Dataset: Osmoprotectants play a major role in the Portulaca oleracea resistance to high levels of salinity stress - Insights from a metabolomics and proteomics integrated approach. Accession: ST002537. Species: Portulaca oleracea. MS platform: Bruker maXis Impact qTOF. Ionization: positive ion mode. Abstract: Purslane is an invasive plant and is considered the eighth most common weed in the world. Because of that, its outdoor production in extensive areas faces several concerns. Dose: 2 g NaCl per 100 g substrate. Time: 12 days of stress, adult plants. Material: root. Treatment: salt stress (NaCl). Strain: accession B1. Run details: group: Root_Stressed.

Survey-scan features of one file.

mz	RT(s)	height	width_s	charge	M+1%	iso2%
680.5	5	1.4e4	3	1	49	-
696.5	5	1.3e4	2	1	37	18
550.6	5	1.1e4	2	1	49	-
310.2	5	1.0e4	2	1	23	-
564.4	5	8.7e3	2	1	38	-
740.6	5	8.5e3	2	1	46	-
354.3	5	7.8e3	2	1	33	-
598.6	5	7.5e3	3	-	-	-
650.5	5	6.7e3	2	1	46	-
285.3	5	5.8e3	2	1	17	-
1308.0	5	5.8e3	3	1	29	-
305.2	5	5.3e3	3	-	-	-
337.2	5	4.8e3	2	-	-	-
523.6	5	4.3e3	2	-	-	-
494.6	5	4.2e3	3	-	-	-
297.3	5	4.2e3	3	-	-	-
337.3	5	4.2e3	2	-	-	-
1558.0	5	4.2e3	3	1	47	-
325.2	5	4.0e3	3	-	-	-
738.5	5	3.9e3	2	1	41	-
299.2	5	3.6e3	2	-	-	-
323.2	5	2.9e3	3	-	-	-
292.2	5	2.9e3	4	-	-	-
388.4	5	2.8e3	2	-	-	-
311.2	5	2.8e3	3	-	-	-
326.2	5	2.7e3	2	-	-	-
542.4	5	2.7e3	2	1	53	-
546.4	5	2.7e3	2	-	-	-
377.3	5	2.7e3	1	-	-	-
960.8	5	2.6e3	2	-	-	-
322.0	6	3.2e5	2	1	10	1
293.2	6	1.6e5	2	1	18	4
608.5	6	1.4e4	2	1	36	16
299.2	6	1.1e4	2	1	22	29
368.4	6	1.0e4	2	1	31	11
626.7	6	8.4e3	3	1	53	13
363.3	6	6.7e3	2	-	-	-
297.2	6	6.4e3	2	1	30	-
694.5	6	4.8e3	2	-	-	-
606.5	6	4.7e3	2	1	56	-
285.2	6	4.5e3	2	1	21	-
298.2	6	4.4e3	2	-	-	-
313.3	6	4.4e3	3	1	33	-
292.2	6	3.9e3	2	-	-	-
326.3	6	3.8e3	2	-	-	-
784.6	6	3.7e3	2	-	-	-
328.3	6	3.5e3	2	-	-	-
370.2	6	3.3e3	3	-	-	-
562.4	6	3.3e3	2	-	-	-
303.2	6	3.2e3	2	-	-	-
315.1	6	2.9e3	3	-	-	-
356.4	6	2.6e3	2	-	-	-
430.9	6	5.5e4	2	1	7	-
446.9	6	1.4e4	2	-	-	-
838.8	6	9.4e3	1	-	-	-
702.9	6	6.7e3	2	-	-	-
566.9	6	6.3e3	2	-	-	-
974.8	6	5.5e3	2	-	-	-
329.3	6	5.5e3	3	-	-	-
1110.8	6	3.9e3	2	-	-	-
315.2	6	3.6e3	3	-	-	-
854.8	6	3.4e3	2	-	-	-
570.6	6	2.6e3	2	-	-	-
321.3	7	7.7e4	2	1	24	29
293.3	7	7.3e4	2	-	-	-
1223.0	7	7.1e4	3	-	-	-
349.3	7	2.3e4	2	1	26	-
287.2	7	1.8e4	2	1	24	-
333.3	7	1.3e4	2	1	7	-
375.4	7	1.2e4	2	-	-	-
361.3	7	1.1e4	2	-	-	-
317.3	7	8.9e3	2	1	17	-
301.3	7	7.9e3	3	1	23	12
345.3	7	4.8e3	2	-	-	-
359.3	7	4.8e3	2	1	31	-
475.4	7	4.7e3	2	1	28	-
405.4	7	4.3e3	1	-	-	-
371.3	7	3.8e3	6	1	31	-
403.4	7	3.5e3	2	-	-	-
379.4	7	3.4e3	2	-	-	-
373.3	7	3.2e3	2	-	-	-
299.2	7	3.1e3	4	-	-	-
316.3	7	3.0e3	3	-	-	-
549.5	7	2.8e3	2	-	-	-
622.0	7	5.8e5	2	1	11	2
922.0	7	5.1e5	3	-	-	-
295.3	7	5.1e4	2	1	24	4
323.3	7	2.4e4	2	1	22	-
1194.8	7	4.3e3	3	-	-	-
357.3	7	3.8e3	3	-	-	-
1523.0	8	4.3e4	2	1	20	4
1522.2	8	3.1e3	2	-	-	-
291.3	9	4.3e3	2	-	-	-
660.0	9	3.8e3	6	-	-	-
960.0	9	5.7e3	3	-	-	-
1559.9	9	4.0e3	2	1	43	-
1259.9	9	3.9e3	2	1	38	-
295.3	15	3.5e3	4	-	-	-
371.3	18	2.6e3	2	-	-	-
338.3	19	2.9e3	48	-	-	-
